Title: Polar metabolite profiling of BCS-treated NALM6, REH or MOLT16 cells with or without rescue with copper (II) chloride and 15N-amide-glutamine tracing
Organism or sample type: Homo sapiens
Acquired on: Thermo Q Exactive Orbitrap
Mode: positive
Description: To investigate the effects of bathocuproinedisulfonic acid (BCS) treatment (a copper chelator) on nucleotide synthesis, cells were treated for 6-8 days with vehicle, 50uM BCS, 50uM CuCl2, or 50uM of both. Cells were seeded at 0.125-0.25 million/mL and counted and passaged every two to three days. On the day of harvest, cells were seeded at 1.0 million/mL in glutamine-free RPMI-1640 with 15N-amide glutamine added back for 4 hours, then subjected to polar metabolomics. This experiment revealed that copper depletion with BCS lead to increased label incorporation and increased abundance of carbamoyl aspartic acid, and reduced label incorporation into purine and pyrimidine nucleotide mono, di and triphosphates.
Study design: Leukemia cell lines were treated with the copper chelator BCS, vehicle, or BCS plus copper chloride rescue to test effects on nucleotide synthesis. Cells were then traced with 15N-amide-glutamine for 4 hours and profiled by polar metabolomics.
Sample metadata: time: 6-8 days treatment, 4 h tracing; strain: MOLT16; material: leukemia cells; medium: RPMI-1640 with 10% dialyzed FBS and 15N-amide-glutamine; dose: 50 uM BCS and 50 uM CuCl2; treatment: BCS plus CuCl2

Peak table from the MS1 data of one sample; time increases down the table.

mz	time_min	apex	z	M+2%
409.107	11.11	2.1e5	-	-
139.018	11.11	1.9e5	-	-
200.041	11.11	1.6e5	-	-
365.057	11.11	1.5e5	-	-
365.062	11.11	1.4e5	-	-
241.045	11.11	1.4e5	-	-
97.991	11.11	1.3e5	-	-
525.030	11.11	1.2e5	-	-
81.045	11.11	1.1e5	-	-
439.019	11.11	1.0e5	-	-
135.055	11.11	9.9e4	-	-
182.045	11.11	8.1e4	-	-
303.046	11.14	3.0e5	-	-
461.104	11.14	2.4e5	-	-
252.071	11.14	2.1e5	-	-
308.060	11.14	2.0e5	-	-
348.091	11.14	1.5e5	-	-
894.044	11.14	1.4e5	-	-
454.997	11.14	1.4e5	-	-
560.923	11.14	1.1e5	-	-
245.193	11.14	1.1e5	-	-
147.092	11.14	1.0e5	-	-
476.101	11.14	1.0e5	-	-
155.034	11.14	9.2e4	-	-
219.057	11.14	9.0e4	-	-
312.091	11.14	8.5e4	-	-
428.035	11.16	6.7e5	-	-
334.076	11.16	6.4e5	-	-
627.946	11.16	2.1e5	-	-
305.049	11.16	1.9e5	-	-
262.055	11.16	1.4e5	-	-
268.066	11.16	1.3e5	-	-
567.968	11.16	1.3e5	-	-
191.019	11.16	1.3e5	-	-
281.098	11.16	1.1e5	-	-
508.034	11.16	1.1e5	-	-
376.086	11.16	1.0e5	-	-
151.097	11.16	1.0e5	-	-
241.067	11.16	8.2e4	-	-
545.961	11.16	7.9e4	-	-
246.985	11.19	5.6e5	-	-
760.972	11.19	1.8e5	-	-
407.128	11.19	1.6e5	-	-
441.065	11.19	1.5e5	-	-
229.034	11.19	1.1e5	-	-
194.085	11.19	1.1e5	-	-
380.166	11.19	9.9e4	-	-
254.087	11.19	8.7e4	-	-
279.070	11.19	7.7e4	-	-
352.086	11.21	5.4e5	-	-
314.107	11.21	3.6e5	-	-
317.060	11.21	3.5e5	-	-
261.060	11.21	1.5e5	-	-
403.037	11.21	1.3e5	-	-
442.062	11.24	5.7e5	-	-
245.076	11.24	2.6e5	-	-
176.038	11.24	1.2e5	-	-
205.155	11.24	1.1e5	-	-
364.067	11.24	8.8e4	-	-
387.063	11.26	8.4e5	1	-
206.114	11.26	2.3e5	-	-
287.039	11.26	1.6e5	-	-
381.077	11.26	1.0e5	-	-
418.109	11.26	8.7e4	-	-
450.018	11.26	7.9e4	-	-
335.071	11.28	5.8e5	-	-
164.056	11.28	2.5e5	-	-
469.000	11.28	9.4e4	-	-
480.098	11.28	9.4e4	-	-
119.090	11.28	7.9e4	-	-
403.058	11.28	7.8e4	-	-
359.069	11.31	4.3e5	-	-
382.077	11.31	2.2e5	-	-
155.082	11.31	1.9e5	-	-
362.082	11.31	1.6e5	-	-
394.108	11.31	9.7e4	-	-
434.105	11.31	8.8e4	-	-
382.108	11.31	8.3e4	-	-
383.069	11.31	7.9e4	-	-
103.058	11.31	6.6e4	-	-
251.087	11.33	3.5e5	-	-
277.066	11.33	2.8e5	-	-
302.049	11.33	1.2e5	-	-
427.095	11.33	1.0e5	-	-
377.165	11.33	9.5e4	-	-
211.035	11.36	2.0e5	-	-
319.112	11.36	1.6e5	-	-
504.111	11.36	1.1e5	-	-
497.126	11.36	6.9e4	-	-
461.016	11.36	6.7e4	-	-
141.139	11.36	6.3e4	-	-
363.066	11.38	3.9e5	-	-
391.043	11.38	3.0e5	-	-
181.025	11.38	1.6e5	-	-
199.035	11.38	1.4e5	-	-
506.126	11.38	1.0e5	-	-
178.123	11.38	8.0e4	-	-
205.082	11.38	7.8e4	-	-
284.098	11.38	6.7e4	-	-
375.113	11.41	4.3e5	-	-
269.037	11.41	3.8e5	-	-
441.079	11.41	1.8e5	-	-
462.087	11.41	7.9e4	-	-
277.102	11.43	5.1e5	-	-
462.992	11.43	1.6e5	-	-
330.043	11.43	1.1e5	-	-
268.966	11.43	9.0e4	-	-
243.049	11.43	8.8e4	-	-
251.068	11.43	8.6e4	-	-
128.071	11.43	8.4e4	-	-
395.997	11.43	8.0e4	-	-
375.052	11.43	7.6e4	-	-
338.341	11.43	7.1e4	-	-
342.081	11.43	6.2e4	-	-
230.175	11.43	5.9e4	-	-
252.993	11.46	5.4e5	-	-
365.069	11.46	4.4e5	-	-
360.112	11.46	3.5e5	-	-
447.018	11.46	3.3e5	-	-
307.065	11.46	2.1e5	-	-
477.099	11.46	9.1e4	-	-
128.107	11.46	8.4e4	-	-
288.195	11.46	7.8e4	-	-
297.039	11.46	6.6e4	-	-
350.154	11.48	3.6e5	-	-
343.052	11.48	3.2e5	-	-
470.114	11.48	1.8e5	-	-
202.035	11.48	1.5e5	-	-
381.041	11.48	9.7e4	-	-
475.068	11.48	8.9e4	-	-
363.150	11.48	7.6e4	-	-
631.167	11.48	7.4e4	-	-
446.021	11.48	7.4e4	-	-
116.034	11.48	7.3e4	-	-
346.063	11.48	6.4e4	-	-
484.276	11.51	1.8e5	-	-
188.056	11.51	8.4e4	-	-
207.061	11.53	5.5e5	-	-
361.086	11.53	3.7e5	-	-
329.045	11.53	2.2e5	-	-
495.110	11.53	2.1e5	-	-
645.129	11.53	2.0e5	-	-
318.091	11.53	1.1e5	-	-
446.034	11.53	1.1e5	-	-
290.145	11.53	1.0e5	-	-
232.042	11.53	8.3e4	-	-
312.018	11.53	8.0e4	-	-
330.028	11.56	2.8e5	-	-
187.001	11.56	1.1e5	-	-
183.040	11.56	9.3e4	-	-
412.961	11.56	8.4e4	-	-
388.086	11.56	6.5e4	-	-
329.032	11.56	6.1e4	-	-
119.090	11.56	6.1e4	-	-
167.045	11.56	6.0e4	-	-
482.997	11.58	1.9e5	-	-
234.041	11.58	1.5e5	-	-
513.120	11.58	1.2e5	-	-
301.052	11.58	1.0e5	-	-
468.017	11.58	8.8e4	-	-
507.091	11.58	8.8e4	-	-
126.019	11.58	7.9e4	-	-
335.080	11.58	7.8e4	-	-
518.076	11.58	7.6e4	-	-
295.049	11.58	7.4e4	-	-
274.103	11.58	5.9e4	-	-
208.982	11.61	6.3e4	-	-
181.009	11.63	6.6e5	-	-
251.027	11.63	2.0e5	-	-
334.984	11.63	1.6e5	-	-
408.005	11.63	1.0e5	-	-
196.983	11.63	8.9e4	-	-
373.086	11.63	6.8e4	-	-
162.998	11.63	6.0e4	-	-
246.000	11.66	7.4e5	1	-
327.102	11.66	1.3e5	-	-
410.091	11.66	9.1e4	-	-
512.047	11.66	8.5e4	-	-
267.118	11.66	7.8e4	-	-
334.000	11.66	7.2e4	-	-
227.076	11.66	6.5e4	-	-
432.075	11.66	6.4e4	-	-
395.109	11.66	6.0e4	-	-
236.124	11.68	5.7e5	-	-
434.091	11.68	1.2e5	-	-
474.085	11.70	2.0e5	-	-
425.083	11.70	1.4e5	-	-
275.050	11.70	1.4e5	-	-
333.042	11.70	1.2e5	-	-
459.088	11.70	9.5e4	-	-
450.087	11.70	9.0e4	-	-
113.023	11.70	7.9e4	-	-
410.139	11.70	6.3e4	-	-
328.048	11.70	5.9e4	-	-
271.053	11.73	1.5e5	-	-
437.104	11.73	1.3e5	-	-
761.985	11.73	1.1e5	-	-
175.144	11.73	9.0e4	-	-
410.072	11.73	8.2e4	-	-
485.013	11.73	8.0e4	-	-
